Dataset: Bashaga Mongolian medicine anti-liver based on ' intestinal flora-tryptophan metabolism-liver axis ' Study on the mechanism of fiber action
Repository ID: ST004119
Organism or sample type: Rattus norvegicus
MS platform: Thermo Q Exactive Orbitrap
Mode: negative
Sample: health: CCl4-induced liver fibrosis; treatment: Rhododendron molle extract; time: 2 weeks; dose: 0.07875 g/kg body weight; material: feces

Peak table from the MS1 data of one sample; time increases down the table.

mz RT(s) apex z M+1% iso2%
529.320 330 8.0e4 - - -
585.310 330 7.7e4 - - -
477.267 330 7.6e4 - - -
383.244 330 7.5e4 - - -
549.252 330 7.3e4 - - -
128.877 330 6.6e4 - - -
170.870 330 6.3e4 - - -
361.205 330 6.2e4 - - -
176.961 332 4.5e5 - - -
545.279 332 4.0e5 - - -
533.348 332 3.0e5 - - -
495.295 332 2.9e5 - - -
605.203 332 1.7e5 - - -
572.344 332 1.5e5 - - -
481.294 332 1.3e5 - - -
392.229 332 9.8e4 - - -
207.918 332 9.6e4 - - -
136.909 332 9.5e4 - - -
237.186 332 9.4e4 - - -
433.223 332 7.7e4 - - -
582.214 332 6.3e4 - - -
618.304 332 6.0e4 - - -
335.223 334 8.5e4 - - -
511.327 336 3.7e5 - - -
553.284 336 3.7e5 - - -
865.618 336 3.1e5 - - -
421.189 336 2.6e5 - - -
555.299 336 2.5e5 - - -
589.231 336 2.2e5 - - -
353.200 336 1.9e5 - - -
578.219 336 1.9e5 - - -
419.244 336 1.9e5 - - -
951.489 336 1.7e5 1 58 -
233.154 336 1.7e5 - - -
891.497 336 1.6e5 - - -
507.296 336 1.5e5 - - -
529.284 336 1.5e5 - - -
223.170 336 1.5e5 - - -
539.270 336 1.5e5 - - -
216.013 336 9.0e4 - - -
